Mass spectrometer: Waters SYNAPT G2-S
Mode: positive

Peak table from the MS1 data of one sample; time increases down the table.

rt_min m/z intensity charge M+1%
9.20 318.982 3.8e2 - -
9.21 908.224 5.6e2 - -
9.21 250.071 5.4e2 - -
9.21 158.993 4.3e2 - -
9.21 832.192 5.6e2 - -
9.21 471.074 4.0e2 - -
9.21 687.172 3.8e2 - -
9.22 458.457 5.4e2 - -
9.22 834.201 5.3e2 - -
9.22 252.028 4.3e2 - -
9.22 145.029 5.0e2 - -
9.22 230.099 3.9e2 - -
9.23 280.111 4.5e2 - -
9.24 305.293 5.5e2 - -
9.24 908.216 6.1e2 - -
9.24 263.048 4.6e2 - -
9.26 262.057 5.8e2 - -
9.26 610.164 4.1e2 - -
9.27 760.189 8.1e2 - -
9.27 322.170 4.1e2 - -
9.27 173.172 6.5e2 - -
9.27 364.176 6.6e2 1 37
9.27 182.185 3.9e2 - -
9.28 347.170 4.2e2 - -
9.28 907.205 4.2e2 - -
9.30 350.102 4.3e2 - -
9.30 547.135 5.5e2 - -
9.30 132.016 5.5e2 - -
9.30 117.998 5.3e2 - -
9.35 219.081 4.5e2 - -
9.35 216.213 6.2e2 - -
9.36 429.103 5.1e2 - -
9.37 907.220 7.0e2 - -
9.37 278.711 4.7e2 - -
9.37 176.069 6.4e2 - -
9.37 447.115 5.2e2 - -
9.37 337.090 7.9e2 - -
9.37 136.008 6.4e2 - -
9.37 216.212 6.0e2 - -
9.37 337.080 5.6e2 - -
9.37 431.066 4.0e2 - -
9.38 322.168 4.3e2 - -
9.38 252.025 3.7e2 - -
9.38 361.351 7.3e2 - -
9.38 445.076 5.5e2 - -
9.39 178.055 5.8e2 - -
9.40 411.097 6.4e2 - -
9.40 280.112 4.4e2 - -
9.41 163.038 6.7e2 - -
9.41 906.216 5.8e2 - -
9.41 300.229 5.5e2 - -
9.41 253.027 3.7e2 - -
9.42 409.049 4.0e2 - -
9.42 514.512 7.7e2 - -
9.42 173.059 6.5e2 - -
9.43 250.071 4.9e2 - -
9.44 192.069 4.2e2 - -
9.45 486.481 4.8e2 - -
9.45 158.992 4.2e2 - -
9.48 367.223 7.2e2 - -
9.48 257.191 4.1e2 - -
9.48 394.990 3.7e2 - -
9.49 427.289 6.1e2 - -
9.49 311.037 4.5e2 - -
9.49 113.105 7.9e2 - -
9.49 140.000 4.7e2 - -
9.50 758.176 6.0e2 - -
9.50 445.076 5.5e2 - -
9.50 263.050 4.8e2 - -
9.50 262.056 8.0e2 - -
9.50 252.028 4.1e2 - -
9.50 350.103 3.8e2 - -
9.50 278.711 3.8e2 - -
9.51 908.222 4.0e2 - -
9.52 150.025 5.8e2 - -
9.52 136.010 5.4e2 - -
9.52 152.115 3.8e2 - -
9.56 255.027 4.8e2 - -
9.57 318.981 4.3e2 - -
9.58 760.183 8.1e2 - -
9.58 163.038 6.1e2 - -
9.58 427.068 5.9e2 - -
9.58 334.323 4.7e2 - -
9.59 411.099 4.6e2 - -
9.59 547.135 3.8e2 - -
9.61 759.193 8.3e2 - -
9.61 384.253 4.4e2 - -
9.62 347.169 7.0e2 - -
9.62 350.100 4.3e2 - -
9.62 239.015 4.2e2 - -
9.62 948.241 4.6e2 - -
9.62 150.026 3.9e2 - -
9.62 873.224 3.7e2 - -
9.64 486.480 4.3e2 - -
9.64 118.000 4.0e2 - -
9.65 364.176 5.6e2 - -
9.66 982.228 4.2e2 - -
9.66 361.087 3.8e2 - -
9.66 237.050 6.5e2 - -
9.66 367.227 4.8e2 - -
9.67 238.103 5.7e2 - -
9.67 486.484 4.8e2 - -
9.67 334.756 3.7e2 - -
9.67 219.008 8.0e2 - -
9.67 238.018 7.2e2 - -
9.68 424.241 4.2e2 - -
9.68 455.098 3.9e2 - -
9.68 685.170 8.3e2 - -
9.68 384.251 6.9e2 - -
9.68 686.171 6.9e2 - -
9.68 906.208 5.3e2 1 88
9.68 397.044 4.1e2 - -
9.68 442.160 3.7e2 - -
9.69 833.208 5.4e2 - -
9.70 832.208 5.3e2 - -
9.70 305.293 4.9e2 - -
9.70 364.174 4.0e2 - -
9.71 760.189 6.0e2 1 75
9.71 132.015 5.9e2 - -
9.72 136.009 6.5e2 - -
9.72 435.059 5.6e2 - -
9.72 381.202 5.2e2 - -
9.72 427.289 7.1e2 - -
9.72 263.049 4.4e2 - -
9.73 237.050 6.5e2 - -
9.73 610.157 6.2e2 - -
9.73 470.329 4.4e2 - -
9.74 265.042 5.1e2 - -
9.74 156.146 4.6e2 - -
9.75 131.050 3.8e2 - -
9.75 161.048 5.4e2 - -
9.75 418.051 4.8e2 - -
9.75 280.111 4.3e2 - -
9.76 511.068 7.5e2 - -
9.76 250.071 5.8e2 - -
9.76 980.233 3.9e2 - -
9.79 299.717 4.4e2 - -
9.82 514.512 5.6e2 - -
9.82 136.012 4.6e2 - -
9.82 252.109 4.0e2 - -
9.83 604.380 4.5e2 - -
9.83 350.103 5.4e2 - -
9.83 152.115 5.1e2 - -
9.83 419.046 4.2e2 - -
9.84 319.320 5.0e2 - -
9.84 233.078 3.7e2 - -
9.84 761.178 4.2e2 - -
9.84 240.263 3.7e2 - -
9.85 411.087 4.1e2 - -
9.85 470.327 4.7e2 - -
9.85 237.051 7.0e2 - -
9.85 194.974 5.6e2 - -
9.86 134.025 6.8e2 - -
9.86 334.326 5.0e2 - -
9.86 486.480 4.8e2 - -
9.86 547.136 4.3e2 - -
9.87 342.756 4.0e2 - -
9.88 363.192 3.9e2 - -
9.88 176.071 8.2e2 - -
9.88 255.026 5.1e2 - -
9.88 687.174 4.7e2 - -
9.88 87.091 6.7e2 - -
9.88 192.070 4.5e2 - -
9.89 908.212 4.4e2 - -
9.90 367.220 5.7e2 - -
9.90 458.452 5.5e2 - -
9.90 471.074 3.9e2 - -
9.90 178.055 5.1e2 - -
9.90 453.301 4.2e2 - -
9.92 257.192 4.4e2 - -
9.92 219.081 3.9e2 - -
9.93 445.072 4.1e2 - -
9.93 205.083 6.1e2 - -
9.93 237.049 4.4e2 - -
9.93 364.173 4.3e2 - -
9.93 322.168 4.2e2 - -
9.93 334.324 4.0e2 - -
9.94 611.157 3.7e2 - -
9.95 255.029 4.5e2 - -
9.95 161.059 4.3e2 - -
9.95 173.058 6.1e2 - -
9.95 435.058 5.2e2 - -
9.95 221.075 4.8e2 - -
9.96 445.079 4.3e2 - -
10.01 130.132 7.9e2 - -
10.01 906.213 5.4e2 - -
10.01 364.275 4.0e2 - -
10.02 216.212 5.6e2 - -
10.02 305.294 5.4e2 - -
10.03 147.157 7.7e2 - -
10.03 833.207 5.2e2 - -
10.04 238.018 6.9e2 - -
10.05 611.161 4.3e2 - -
10.05 311.039 4.3e2 - -
10.05 250.067 3.9e2 - -
10.06 173.172 5.8e2 - -
10.06 265.194 4.5e2 - -
10.06 176.069 7.9e2 - -
10.06 343.270 5.5e2 - -
10.06 158.993 4.4e2 - -
10.06 257.192 4.3e2 - -
10.06 447.113 4.2e2 - -
10.06 471.073 3.7e2 - -
10.06 427.288 6.0e2 - -
10.06 300.233 4.4e2 - -
10.06 150.024 4.4e2 - -
10.06 834.193 4.3e2 - -
10.07 760.184 8.2e2 - -
10.07 136.012 4.2e2 - -
10.07 337.080 5.3e2 - -
10.07 455.099 4.8e2 - -
10.07 313.028 4.0e2 - -
10.07 263.055 3.8e2 - -
10.08 906.223 4.2e2 - -
10.10 761.184 5.6e2 - -
10.10 124.022 4.0e2 - -
10.10 411.095 5.8e2 - -
10.10 265.041 5.0e2 - -
10.10 132.017 4.6e2 - -
10.10 334.326 4.5e2 - -
10.10 364.180 3.7e2 - -
10.11 338.162 6.1e2 - -
10.11 418.052 4.5e2 - -
10.11 233.078 5.7e2 - -
10.11 345.333 4.1e2 - -
10.11 284.321 3.8e2 - -
10.11 190.199 6.7e2 - -
10.11 527.042 4.2e2 - -
10.11 394.991 4.0e2 - -
10.12 409.049 6.8e2 - -
10.12 237.050 6.3e2 - -
10.13 343.269 5.5e2 - -
10.13 322.251 4.2e2 - -
10.13 280.111 5.0e2 - -
10.13 424.244 4.4e2 - -
10.17 190.198 7.9e2 - -
10.17 435.059 6.2e2 - -
10.17 235.670 3.9e2 - -
10.17 389.208 3.9e2 - -
10.19 250.071 5.1e2 - -
10.27 684.179 5.5e2 - -
10.27 145.029 4.2e2 - -
10.28 137.005 5.8e2 - -
10.28 760.184 6.6e2 - -
10.28 305.292 4.4e2 - -
10.28 250.074 4.2e2 - -
10.29 311.038 6.2e2 - -
10.29 240.262 4.8e2 - -
10.29 362.357 4.6e2 - -
10.29 217.044 4.6e2 - -
10.29 515.515 4.3e2 - -
10.29 347.168 4.9e2 - -
10.29 424.241 4.7e2 - -
10.29 113.106 8.2e2 - -
10.29 237.057 6.0e2 - -
10.29 907.215 4.6e2 - -
10.30 759.192 6.1e2 - -
10.30 136.008 6.0e2 - -
10.30 445.078 4.5e2 1 40
10.30 317.075 4.1e2 - -
10.33 514.514 6.1e2 - -
10.33 79.054 5.2e2 - -
10.33 150.024 4.2e2 - -
10.34 364.790 3.7e2 - -
10.34 364.178 7.7e2 - -
10.34 117.999 6.8e2 - -
10.34 265.040 5.2e2 - -
10.35 361.352 6.8e2 - -
10.35 547.140 4.5e2 - -
10.35 458.456 3.9e2 - -
10.36 832.205 6.8e2 - -
10.36 252.028 4.0e2 - -
10.36 486.483 3.8e2 - -
10.36 256.956 7.8e2 - -
10.36 132.014 6.2e2 - -
10.36 325.184 4.1e2 - -
10.37 345.333 4.6e2 - -
10.37 192.070 4.0e2 - -
10.37 428.061 7.1e2 - -
10.37 685.175 6.4e2 - -
10.37 429.105 6.4e2 - -
10.37 233.008 5.8e2 - -
10.37 418.050 4.9e2 - -
10.37 161.060 3.8e2 - -
10.38 142.036 4.6e2 - -
10.39 470.323 5.7e2 - -
10.39 178.055 4.3e2 - -
10.40 410.262 7.1e2 - -
10.40 834.197 6.6e2 - -
10.40 342.755 5.7e2 - -
10.40 322.252 3.7e2 - -
10.40 834.208 5.7e2 - -
10.41 833.203 5.8e2 - -
10.41 350.102 5.5e2 - -
10.41 410.258 5.3e2 - -
10.41 221.076 3.7e2 - -
10.43 758.189 8.1e2 - -
10.44 350.105 4.2e2 - -
10.47 124.023 4.2e2 - -
10.50 470.329 5.7e2 - -
10.50 253.027 3.7e2 - -
10.51 113.106 7.0e2 - -
10.51 161.049 6.1e2 - -
10.51 334.326 5.5e2 - -
10.52 252.021 3.9e2 - -
10.53 834.194 4.9e2 1 61
10.53 343.016 4.4e2 - -
10.53 89.004 3.7e2 - -
10.55 136.010 7.9e2 - -
10.55 79.054 4.4e2 - -
10.56 759.195 4.3e2 - -
10.57 428.066 5.1e2 - -
10.57 322.167 4.5e2 - -
10.57 834.205 4.7e2 - -
10.60 685.179 5.3e2 - -
10.60 364.274 3.9e2 - -
10.61 391.040 4.4e2 - -
10.61 270.197 3.8e2 - -
10.61 257.189 6.7e2 - -
10.61 313.028 6.0e2 - -
10.61 435.060 5.1e2 - -
10.62 237.050 7.0e2 - -
10.62 447.115 5.0e2 - -
10.62 906.215 4.5e2 - -
10.62 386.308 4.1e2 - -
10.62 343.269 6.2e2 - -
10.62 313.236 3.8e2 - -
10.62 163.038 7.2e2 - -
10.62 428.062 6.1e2 - -
10.62 347.168 5.4e2 - -
10.62 263.050 4.8e2 - -
10.62 300.731 3.8e2 - -
10.63 161.050 5.5e2 - -
10.63 411.099 3.9e2 - -
10.63 259.253 7.4e2 - -
10.63 686.169 6.4e2 - -
10.63 199.186 4.3e2 - -
10.63 158.009 4.0e2 - -
10.64 173.058 7.6e2 - -
10.64 411.094 7.1e2 - -
10.64 610.158 6.6e2 - -
10.66 156.146 4.5e2 - -
10.66 136.007 4.5e2 - -
10.69 832.201 6.8e2 - -
10.69 321.231 4.6e2 - -
10.70 364.791 6.5e2 2 42
10.70 238.104 6.0e2 - -
10.70 511.068 5.9e2 - -
10.70 305.294 5.0e2 - -
10.70 161.060 3.8e2 - -
10.71 238.018 5.6e2 - -
10.71 428.294 3.7e2 - -
10.73 278.712 6.5e2 - -
10.73 259.252 6.3e2 - -
10.73 760.186 7.6e2 - -
10.74 216.212 5.5e2 - -
10.74 451.057 4.7e2 - -
10.74 385.796 5.1e2 - -
10.74 252.023 4.2e2 - -
10.76 235.671 6.9e2 - -
10.76 463.085 3.8e2 - -
10.77 134.025 4.6e2 - -
10.78 299.714 4.7e2 - -
10.78 313.238 5.6e2 - -
10.78 280.111 5.2e2 - -
10.78 361.353 7.1e2 - -
10.78 107.015 6.6e2 - -
10.78 132.014 5.5e2 - -
10.78 279.212 5.4e2 - -
10.78 322.168 4.6e2 - -
10.78 343.772 4.0e2 - -
10.78 486.482 3.9e2 - -
10.79 338.161 6.4e2 - -
10.79 302.292 8.0e2 - -
10.79 391.040 4.8e2 - -
10.80 364.277 5.7e2 2 24
10.80 250.071 5.0e2 - -
10.80 385.793 3.9e2 - -
10.81 342.212 3.8e2 - -
10.83 117.036 3.8e2 - -
10.84 322.253 6.4e2 - -
10.84 291.718 3.8e2 - -
10.85 381.202 5.3e2 - -
10.85 299.716 3.8e2 - -
10.85 429.108 4.3e2 - -
10.85 246.245 3.9e2 - -
10.86 279.128 8.1e2 - -
10.86 447.113 4.4e2 - -
10.86 337.093 6.6e2 - -
10.86 429.103 5.4e2 - -
10.86 759.194 4.8e2 - -
10.86 411.093 7.7e2 - -
10.86 302.295 6.2e2 - -
10.86 833.201 4.8e2 - -
10.86 429.057 3.8e2 - -
10.86 161.023 3.8e2 - -
10.86 386.311 3.7e2 - -
10.87 342.755 5.5e2 - -
10.87 428.290 3.9e2 - -
10.88 295.122 6.6e2 - -
